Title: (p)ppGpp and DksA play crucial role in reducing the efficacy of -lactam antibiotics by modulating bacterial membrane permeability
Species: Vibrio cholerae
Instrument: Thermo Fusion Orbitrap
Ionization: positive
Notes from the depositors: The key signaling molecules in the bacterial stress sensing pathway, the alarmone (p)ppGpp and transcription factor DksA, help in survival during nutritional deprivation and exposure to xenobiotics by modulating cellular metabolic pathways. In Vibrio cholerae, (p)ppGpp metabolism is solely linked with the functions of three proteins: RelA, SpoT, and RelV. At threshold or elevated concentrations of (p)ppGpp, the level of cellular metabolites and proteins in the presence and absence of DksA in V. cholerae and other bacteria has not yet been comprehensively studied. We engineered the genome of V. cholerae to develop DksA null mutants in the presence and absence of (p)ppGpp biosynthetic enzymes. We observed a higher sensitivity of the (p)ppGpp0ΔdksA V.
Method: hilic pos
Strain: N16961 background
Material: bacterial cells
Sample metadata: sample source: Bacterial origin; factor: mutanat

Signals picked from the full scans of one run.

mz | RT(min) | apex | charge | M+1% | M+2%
127.1118 | 18.98 | 5.0e3 | - | - | -
159.1128 | 19.01 | 8.3e3 | - | - | -
132.0656 | 19.01 | 7.8e3 | - | - | -
170.1176 | 19.01 | 4.9e3 | - | - | -
116.0166 | 19.04 | 1.0e4 | - | - | -
180.1594 | 19.04 | 8.8e3 | - | - | -
170.1288 | 19.04 | 5.1e3 | - | - | -
166.0863 | 19.07 | 1.2e4 | - | - | -
200.1726 | 19.07 | 7.9e3 | - | - | -
99.0806 | 19.07 | 7.7e3 | - | - | -
195.1228 | 19.10 | 8.8e3 | - | - | -
115.0885 | 19.10 | 4.3e3 | - | - | -
310.8203 | 19.10 | 4.2e3 | - | - | -
292.7927 | 19.10 | 4.1e3 | - | - | -
239.1490 | 19.13 | 4.8e3 | - | - | -
124.0244 | 19.13 | 4.4e3 | - | - | -
410.7204 | 19.16 | 6.1e3 | - | - | -
109.1013 | 19.16 | 5.5e3 | - | - | -
177.0546 | 19.16 | 5.1e3 | - | - | -
127.0867 | 19.16 | 4.7e3 | - | - | -
174.1125 | 19.16 | 4.5e3 | - | - | -
144.1020 | 19.16 | 4.2e3 | - | - | -
139.0503 | 19.19 | 7.7e3 | - | - | -
263.2491 | 19.19 | 6.5e3 | - | - | -
298.2208 | 19.19 | 4.7e3 | - | - | -
546.6533 | 19.19 | 4.5e3 | - | - | -
118.0686 | 19.22 | 5.6e3 | - | - | -
368.7225 | 19.22 | 4.3e3 | - | - | -
284.7795 | 19.22 | 4.2e3 | - | - | -
684.2032 | 19.25 | 5.3e3 | - | - | -
168.1230 | 19.25 | 4.3e3 | - | - | -
194.1176 | 19.30 | 3.6e4 | - | - | -
297.2173 | 19.30 | 2.5e4 | - | - | -
263.2493 | 19.30 | 8.5e3 | - | - | -
272.2221 | 19.30 | 6.8e3 | - | - | -
134.0812 | 19.30 | 6.8e3 | - | - | -
270.8287 | 19.30 | 6.4e3 | - | - | -
141.0911 | 19.30 | 5.9e3 | - | - | -
352.7618 | 19.30 | 4.5e3 | - | - | -
294.2916 | 19.30 | 4.1e3 | - | - | -
195.1227 | 19.33 | 1.1e4 | - | - | -
104.0707 | 19.33 | 8.0e3 | - | - | -
169.0374 | 19.33 | 5.2e3 | - | - | -
129.1023 | 19.33 | 4.4e3 | - | - | -
295.2268 | 19.36 | 5.4e3 | - | - | -
538.1626 | 19.36 | 4.5e3 | - | - | -
318.8428 | 19.39 | 8.3e3 | - | - | -
127.1230 | 19.39 | 4.2e3 | - | - | -
299.2581 | 19.42 | 1.6e4 | - | - | -
375.0795 | 19.42 | 1.2e4 | - | - | -
440.2679 | 19.42 | 7.0e3 | - | - | -
504.3205 | 19.42 | 6.2e3 | - | - | -
406.7438 | 19.42 | 4.1e3 | - | - | -
389.0951 | 19.45 | 3.5e4 | - | - | -
463.0277 | 19.45 | 1.2e4 | - | - | -
465.0252 | 19.45 | 7.2e3 | - | - | -
403.1108 | 19.48 | 2.8e4 | - | - | -
131.0816 | 19.48 | 1.2e4 | - | - | -
387.1369 | 19.48 | 1.2e4 | - | - | -
477.0435 | 19.48 | 9.4e3 | - | - | -
417.1263 | 19.48 | 9.3e3 | - | - | -
361.7124 | 19.48 | 4.3e3 | - | - | -
222.1125 | 19.51 | 6.0e3 | - | - | -
332.1623 | 19.54 | 3.7e4 | - | - | -
226.1802 | 19.54 | 9.7e3 | - | - | -
212.1645 | 19.54 | 9.0e3 | - | - | -
332.2797 | 19.54 | 6.1e3 | - | - | -
688.5205 | 19.57 | 3.6e4 | 1 | 34 | -
818.3596 | 19.57 | 2.4e4 | - | - | -
732.5469 | 19.57 | 2.3e4 | - | - | -
616.4631 | 19.57 | 2.3e4 | - | - | -
572.4370 | 19.57 | 2.2e4 | - | - | -
484.3845 | 19.57 | 2.2e4 | - | - | -
528.4108 | 19.57 | 2.1e4 | - | - | -
440.3583 | 19.57 | 1.9e4 | - | - | -
329.0053 | 19.57 | 1.8e4 | - | - | -
790.5886 | 19.57 | 1.7e4 | - | - | -
660.4894 | 19.57 | 1.5e4 | - | - | -
776.5731 | 19.57 | 1.4e4 | - | - | -
708.4889 | 19.57 | 1.4e4 | - | - | -
679.4392 | 19.57 | 1.3e4 | - | - | -
542.4266 | 19.57 | 1.2e4 | - | - | -
704.5160 | 19.57 | 1.2e4 | - | - | -
577.3708 | 19.57 | 1.1e4 | - | - | -
586.4525 | 19.57 | 1.1e4 | - | - | -
621.3970 | 19.57 | 9.9e3 | - | - | -
834.6146 | 19.57 | 8.8e3 | - | - | -
176.0932 | 19.57 | 8.6e3 | - | - | -
490.2648 | 19.57 | 8.6e3 | - | - | -
294.2065 | 19.57 | 8.4e3 | - | - | -
556.2753 | 19.57 | 7.3e3 | - | - | -
310.2014 | 19.57 | 6.9e3 | - | - | -
314.2690 | 19.57 | 6.1e3 | - | - | -
484.2542 | 19.60 | 5.8e4 | 1 | 36 | -
702.5363 | 19.60 | 5.7e4 | 1 | 46 | -
424.3633 | 19.60 | 5.5e4 | 1 | 24 | -
628.4997 | 19.60 | 5.0e4 | 1 | 35 | -
644.4945 | 19.60 | 4.9e4 | 1 | 36 | -
432.2382 | 19.60 | 4.1e4 | 1 | 35 | -
590.4265 | 19.60 | 3.8e4 | 1 | 35 | -
672.5258 | 19.60 | 3.0e4 | - | - | -
746.5625 | 19.60 | 2.9e4 | 1 | 48 | -
169.1336 | 19.60 | 2.9e4 | - | - | -
634.4526 | 19.60 | 2.8e4 | 1 | 32 | -
346.2773 | 19.60 | 2.5e4 | - | - | -
678.4787 | 19.60 | 2.2e4 | - | - | -
716.5522 | 19.60 | 2.1e4 | 1 | 38 | -
238.1801 | 19.60 | 1.9e4 | - | - | -
547.3608 | 19.60 | 1.8e4 | - | - | -
722.5051 | 19.60 | 1.8e4 | - | - | -
209.1649 | 19.60 | 1.8e4 | - | - | -
576.4108 | 19.60 | 1.7e4 | - | - | -
620.4371 | 19.60 | 1.6e4 | - | - | -
278.1751 | 19.60 | 1.6e4 | - | - | -
591.3870 | 19.60 | 1.6e4 | - | - | -
327.0081 | 19.60 | 1.6e4 | - | - | -
396.3322 | 19.60 | 1.6e4 | - | - | -
228.1958 | 19.60 | 1.5e4 | - | - | -
635.4134 | 19.60 | 1.4e4 | - | - | -
532.3845 | 19.60 | 1.4e4 | - | - | -
503.3346 | 19.60 | 1.4e4 | - | - | -
488.3582 | 19.60 | 1.4e4 | - | - | -
194.1540 | 19.60 | 1.4e4 | - | - | -
459.3084 | 19.60 | 1.3e4 | - | - | -
381.2516 | 19.60 | 1.3e4 | - | - | -
288.2534 | 19.60 | 1.3e4 | - | - | -
330.2641 | 19.60 | 1.2e4 | - | - | -
766.5317 | 19.60 | 1.1e4 | - | - | -
267.1720 | 19.60 | 1.1e4 | - | - | -
505.1836 | 19.60 | 1.1e4 | - | - | -
368.2199 | 19.60 | 1.1e4 | - | - | -
502.2437 | 19.60 | 1.0e4 | - | - | -
444.3321 | 19.60 | 1.0e4 | - | - | -
760.5781 | 19.60 | 9.9e3 | - | - | -
533.3440 | 19.60 | 9.6e3 | - | - | -
489.3188 | 19.60 | 8.6e3 | - | - | -
195.1227 | 19.60 | 8.1e3 | - | - | -
403.2327 | 19.60 | 7.7e3 | - | - | -
605.4028 | 19.60 | 7.7e3 | - | - | -
331.0023 | 19.60 | 6.7e3 | - | - | -
344.2658 | 19.60 | 6.2e3 | - | - | -
98.0714 | 19.60 | 6.1e3 | - | - | -
394.3529 | 19.63 | 5.6e4 | 1 | 24 | -
205.0859 | 19.63 | 4.6e4 | - | - | -
293.1748 | 19.63 | 4.2e4 | 1 | 23 | -
546.4001 | 19.63 | 4.1e4 | 1 | 23 | -
353.0786 | 19.63 | 4.0e4 | 1 | 16 | -
408.3685 | 19.63 | 3.7e4 | 1 | 20 | -
371.3265 | 19.63 | 3.6e4 | - | - | -
473.2647 | 19.63 | 3.3e4 | - | - | -
502.3739 | 19.63 | 3.2e4 | - | - | -
343.1541 | 19.63 | 2.9e4 | - | - | -
415.2117 | 19.63 | 2.8e4 | - | - | -
208.1696 | 19.63 | 2.6e4 | - | - | -
380.3372 | 19.63 | 2.6e4 | - | - | -
307.1904 | 19.63 | 2.5e4 | - | - | -
163.0754 | 19.63 | 2.5e4 | - | - | -
360.1806 | 19.63 | 1.8e4 | - | - | -
458.3477 | 19.63 | 1.8e4 | - | - | -
381.1100 | 19.63 | 1.6e4 | - | - | -
428.3372 | 19.63 | 1.6e4 | - | - | -
306.3003 | 19.63 | 1.4e4 | - | - | -
223.0965 | 19.63 | 1.3e4 | - | - | -
316.2847 | 19.63 | 1.3e4 | - | - | -
272.2584 | 19.63 | 1.3e4 | - | - | -
458.3841 | 19.63 | 1.2e4 | - | - | -
237.1962 | 19.63 | 1.1e4 | - | - | -
331.1307 | 19.63 | 1.1e4 | - | - | -
414.3215 | 19.63 | 1.0e4 | - | - | -
517.3501 | 19.63 | 9.9e3 | - | - | -
321.2061 | 19.63 | 9.1e3 | - | - | -
466.2932 | 19.63 | 8.3e3 | - | - | -
351.3300 | 19.63 | 7.1e3 | - | - | -
410.3476 | 19.63 | 6.8e3 | - | - | -
347.3156 | 19.63 | 5.9e3 | - | - | -
502.3164 | 19.63 | 5.9e3 | - | - | -
315.1227 | 19.66 | 3.4e4 | - | - | -
332.1493 | 19.66 | 3.0e4 | - | - | -
149.0598 | 19.66 | 2.7e4 | - | - | -
364.3423 | 19.66 | 1.9e4 | - | - | -
352.3211 | 19.66 | 1.8e4 | - | - | -
318.2063 | 19.66 | 1.8e4 | - | - | -
507.2281 | 19.66 | 1.6e4 | - | - | -
150.1125 | 19.66 | 1.5e4 | - | - | -
210.1852 | 19.66 | 1.5e4 | - | - | -
701.0053 | 19.66 | 1.4e4 | - | - | -
399.3582 | 19.66 | 1.4e4 | - | - | -
151.0965 | 19.66 | 1.3e4 | - | - | -
300.2898 | 19.66 | 1.3e4 | - | - | -
402.9556 | 19.66 | 1.2e4 | - | - | -
699.0062 | 19.66 | 1.1e4 | - | - | -
313.1434 | 19.66 | 1.1e4 | - | - | -
303.2894 | 19.66 | 1.1e4 | - | - | -
404.9555 | 19.66 | 9.7e3 | - | - | -
320.3160 | 19.66 | 9.4e3 | - | - | -
88.0217 | 19.66 | 8.8e3 | - | - | -
356.3161 | 19.66 | 8.4e3 | - | - | -
298.0574 | 19.66 | 8.1e3 | - | - | -
284.2948 | 19.66 | 7.6e3 | - | - | -
401.2073 | 19.66 | 7.6e3 | - | - | -
354.3366 | 19.66 | 6.4e3 | - | - | -
367.2381 | 19.69 | 5.7e4 | 1 | 22 | -
394.3083 | 19.69 | 4.2e4 | 1 | 20 | -
429.2403 | 19.69 | 3.8e4 | 1 | 32 | -
251.9811 | 19.69 | 3.8e4 | - | - | -
409.2716 | 19.69 | 3.5e4 | 1 | 27 | -
388.3422 | 19.69 | 3.2e4 | - | - | -
414.4055 | 19.69 | 3.1e4 | 1 | 29 | -
125.1074 | 19.69 | 2.6e4 | - | - | -
422.3032 | 19.69 | 2.4e4 | 1 | 23 | -
442.4004 | 19.69 | 1.9e4 | - | - | -
253.9795 | 19.69 | 1.8e4 | - | - | -
336.3261 | 19.69 | 1.2e4 | - | - | -
362.9740 | 19.69 | 1.1e4 | - | - | -
425.3052 | 19.69 | 1.1e4 | - | - | -
399.3471 | 19.69 | 9.9e3 | - | - | -
390.2771 | 19.69 | 7.0e3 | - | - | -
310.3105 | 19.69 | 6.9e3 | - | - | -
381.2174 | 19.69 | 5.8e3 | - | - | -
134.0635 | 19.69 | 5.0e3 | - | - | -
241.2163 | 19.69 | 4.5e3 | - | - | -
269.0995 | 19.72 | 1.0e4 | - | - | -
457.2716 | 19.72 | 9.9e3 | - | - | -
203.0855 | 19.72 | 7.9e3 | - | - | -
235.1230 | 19.72 | 7.6e3 | - | - | -
416.3736 | 19.72 | 7.5e3 | - | - | -
224.1071 | 19.72 | 7.3e3 | - | - | -
569.3638 | 19.75 | 1.7e4 | - | - | -
191.1040 | 19.75 | 1.2e4 | - | - | -
447.3471 | 19.75 | 9.9e3 | - | - | -
450.6163 | 19.75 | 7.6e3 | - | - | -
384.7723 | 19.75 | 6.7e3 | - | - | -
353.2224 | 19.78 | 5.0e4 | 1 | 22 | -
531.4079 | 19.78 | 3.9e4 | 1 | 29 | -
427.3784 | 19.78 | 1.6e4 | - | - | -
444.4050 | 19.78 | 1.6e4 | 1 | 24 | -
170.1540 | 19.78 | 9.1e3 | - | - | -
122.0965 | 19.78 | 8.6e3 | - | - | -
465.3343 | 19.78 | 6.2e3 | - | - | -
690.5070 | 19.78 | 6.0e3 | - | - | -
97.0762 | 19.78 | 5.3e3 | - | - | -
443.4039 | 19.78 | 5.3e3 | - | - | -
243.1830 | 19.81 | 5.6e3 | - | - | -
558.5856 | 19.81 | 5.6e3 | - | - | -
118.0945 | 19.81 | 5.0e3 | - | - | -
570.6797 | 19.81 | 4.3e3 | - | - | -
462.3613 | 19.84 | 2.3e4 | 1 | 15 | -
483.2906 | 19.84 | 1.1e4 | - | - | -
584.6093 | 19.84 | 5.2e3 | - | - | -
115.0503 | 19.84 | 4.9e3 | - | - | -
181.1699 | 19.87 | 5.7e4 | 1 | 11 | -
372.7463 | 19.87 | 6.3e3 | - | - | -
169.0761 | 19.87 | 5.9e3 | - | - | -
684.5651 | 19.87 | 5.8e3 | - | - | -
658.5420 | 19.87 | 5.5e3 | - | - | -
308.7719 | 19.87 | 5.3e3 | - | - | -
104.0707 | 19.87 | 5.1e3 | - | - | -
445.3348 | 19.87 | 5.0e3 | - | - | -
226.1590 | 19.87 | 4.7e3 | - | - | -
237.2325 | 19.90 | 2.2e4 | - | - | -
153.1387 | 19.90 | 1.4e4 | - | - | -
132.1020 | 19.90 | 7.5e3 | - | - | -
276.8317 | 19.90 | 5.8e3 | - | - | -
434.3127 | 19.90 | 4.9e3 | - | - | -
169.0374 | 19.90 | 4.8e3 | - | - | -
288.2898 | 19.93 | 2.6e4 | - | - | -
223.2169 | 19.93 | 1.4e4 | - | - | -
402.6680 | 19.93 | 7.6e3 | - | - | -
292.7981 | 19.93 | 6.3e3 | - | - | -
612.1819 | 19.93 | 5.1e3 | - | - | -
292.7927 | 19.93 | 4.6e3 | - | - | -
269.2113 | 19.93 | 4.2e3 | - | - | -
701.4097 | 19.96 | 3.1e4 | 1 | 46 | -
209.2012 | 19.96 | 1.4e4 | - | - | -
300.7534 | 19.96 | 1.3e4 | - | - | -
326.7379 | 19.96 | 1.3e4 | - | - | -
537.3950 | 19.96 | 1.1e4 | - | - | -
708.5115 | 19.96 | 8.4e3 | 1 | 62 | -
122.0894 | 19.96 | 5.9e3 | - | - | -
476.6006 | 19.96 | 5.7e3 | - | - | -
484.6529 | 19.96 | 5.5e3 | - | - | -
352.7619 | 19.96 | 5.1e3 | - | - | -
573.4662 | 19.99 | 1.9e4 | 1 | 34 | -
167.1543 | 19.99 | 1.8e4 | - | - | -
398.6732 | 19.99 | 1.2e4 | - | - | -
723.5135 | 19.99 | 1.1e4 | - | - | -
560.4710 | 19.99 | 9.2e3 | - | - | -
380.7070 | 19.99 | 5.0e3 | - | - | -
515.4131 | 20.02 | 4.6e4 | 1 | 34 | -
175.1635 | 20.02 | 1.3e4 | - | - | -
424.6969 | 20.02 | 9.1e3 | - | - | -
408.7230 | 20.02 | 6.9e3 | - | - | -
364.7331 | 20.02 | 6.8e3 | - | - | -
366.7307 | 20.02 | 6.2e3 | - | - | -
276.2534 | 20.02 | 6.1e3 | - | - | -
289.2932 | 20.02 | 6.0e3 | - | - | -
328.7356 | 20.02 | 5.2e3 | - | - | -
139.1231 | 20.05 | 2.3e4 | - | - | -
274.2741 | 20.05 | 1.8e4 | - | - | -
426.6945 | 20.05 | 7.3e3 | - | - | -
304.7480 | 20.05 | 6.5e3 | - | - | -
562.6274 | 20.05 | 6.0e3 | - | - | -
202.1802 | 20.08 | 2.3e4 | - | - | -
600.5200 | 20.08 | 9.8e3 | 1 | 58 | -
368.7225 | 20.08 | 5.6e3 | - | - | -
172.8514 | 20.08 | 5.6e3 | - | - | -
384.6964 | 20.11 | 1.4e4 | - | - | -
168.8622 | 20.11 | 1.0e4 | - | - | -
252.8055 | 20.11 | 6.8e3 | - | - | -
586.6538 | 20.11 | 4.2e3 | - | - | -
684.2032 | 20.14 | 2.7e4 | 1 | 54 | 36
226.8208 | 20.14 | 1.4e4 | - | - | -
474.6031 | 20.14 | 7.7e3 | - | - | -
360.7093 | 20.14 | 6.2e3 | - | - | -
450.7207 | 20.14 | 4.8e3 | - | - | -
116.0166 | 20.14 | 4.8e3 | - | - | -
306.7400 | 20.14 | 4.7e3 | - | - | -
376.7881 | 20.14 | 4.5e3 | - | - | -
324.7405 | 20.17 | 1.4e4 | - | - | -
318.7248 | 20.20 | 1.8e4 | - | - | -
203.0811 | 20.20 | 7.2e3 | - | - | -
327.7724 | 20.20 | 5.5e3 | - | - | -
165.0509 | 20.20 | 4.9e3 | - | - | -
536.6036 | 20.20 | 4.3e3 | - | - | -
508.6793 | 20.20 | 4.2e3 | - | - | -
758.2219 | 20.22 | 2.7e4 | 1 | 63 | 50
221.1107 | 20.22 | 1.9e4 | - | - | -
163.1230 | 20.22 | 1.0e4 | - | - | -
386.6940 | 20.22 | 8.4e3 | - | - | -
834.2396 | 20.22 | 8.0e3 | - | - | -
101.0962 | 20.22 | 4.6e3 | - | - | -
112.0506 | 20.22 | 4.4e3 | - | - | -
111.0918 | 20.25 | 7.8e3 | - | - | -
127.1231 | 20.25 | 6.2e3 | - | - | -
468.3897 | 20.25 | 6.1e3 | - | - | -
687.2010 | 20.25 | 4.9e3 | - | - | -
146.1652 | 20.25 | 4.8e3 | - | - | -
112.0758 | 20.25 | 4.7e3 | - | - | -
304.3000 | 20.28 | 1.5e4 | - | - | -
761.2200 | 20.28 | 7.8e3 | - | - | -
390.6600 | 20.28 | 6.7e3 | - | - | -
394.6553 | 20.28 | 6.4e3 | - | - | -
244.2636 | 20.28 | 5.3e3 | - | - | -
343.7464 | 20.28 | 5.0e3 | - | - | -
144.1384 | 20.31 | 1.1e4 | - | - | -
677.5117 | 20.31 | 4.9e3 | - | - | -
649.4811 | 20.31 | 4.7e3 | - | - | -
656.5827 | 20.34 | 1.3e4 | 1 | 41 | -
628.5512 | 20.34 | 1.1e4 | - | - | -
228.8180 | 20.34 | 9.7e3 | - | - | -
378.6809 | 20.34 | 6.3e3 | - | - | -
115.0503 | 20.34 | 5.2e3 | - | - | -
284.7795 | 20.34 | 5.0e3 | - | - | -
698.2553 | 20.34 | 4.7e3 | - | - | -
456.6316 | 20.34 | 4.6e3 | - | - | -
368.2416 | 20.34 | 4.4e3 | - | - | -
374.7439 | 20.34 | 4.3e3 | - | - | -
621.4494 | 20.34 | 4.2e3 | - | - | -
310.3105 | 20.37 | 5.6e3 | - | - | -
510.5799 | 20.37 | 5.6e3 | - | - | -
200.0230 | 20.37 | 4.8e3 | - | - | -
219.1744 | 20.37 | 4.5e3 | - | - | -
382.7051 | 20.37 | 4.5e3 | - | - | -
772.2738 | 20.37 | 4.3e3 | - | - | -
312.3626 | 20.37 | 4.1e3 | - | - | -
258.2792 | 20.40 | 2.1e4 | - | - | -
316.7274 | 20.40 | 1.4e4 | - | - | -
215.1254 | 20.40 | 6.0e3 | - | - | -
388.7202 | 20.40 | 5.9e3 | - | - | -
246.7897 | 20.40 | 5.9e3 | - | - | -
358.7120 | 20.40 | 5.0e3 | - | - | -
98.0714 | 20.40 | 4.6e3 | - | - | -
835.2394 | 20.40 | 4.6e3 | - | - | -
115.0868 | 20.40 | 4.5e3 | - | - | -
606.4947 | 20.40 | 4.5e3 | - | - | -
442.6549 | 20.40 | 4.2e3 | - | - | -
448.6188 | 20.40 | 4.1e3 | - | - | -
94.9297 | 20.43 | 4.3e4 | - | - | -
302.7507 | 20.43 | 1.4e4 | - | - | -
832.2407 | 20.43 | 1.3e4 | 1 | 64 | -
320.7223 | 20.43 | 1.0e4 | - | - | -
382.6989 | 20.43 | 9.9e3 | - | - | -
215.2231 | 20.43 | 7.5e3 | - | - | -
200.1839 | 20.43 | 5.0e3 | - | - | -
152.8883 | 20.43 | 4.7e3 | - | - | -
436.6473 | 20.43 | 4.7e3 | - | - | -
608.4916 | 20.43 | 4.5e3 | - | - | -
242.7948 | 20.46 | 2.2e4 | - | - | -
244.7919 | 20.46 | 1.8e4 | - | - | -
458.6290 | 20.46 | 8.2e3 | - | - | -
658.5417 | 20.46 | 5.5e3 | - | - | -
186.2216 | 20.46 | 5.0e3 | - | - | -
366.7250 | 20.46 | 4.4e3 | - | - | -
361.9816 | 20.49 | 5.8e3 | - | - | -
345.7440 | 20.49 | 5.2e3 | - | - | -
318.8427 | 20.49 | 4.9e3 | - | - | -
400.6705 | 20.52 | 1.3e4 | - | - | -
684.6140 | 20.52 | 8.9e3 | - | - | -
392.6579 | 20.52 | 8.4e3 | - | - | -
249.1962 | 20.52 | 6.8e3 | - | - | -
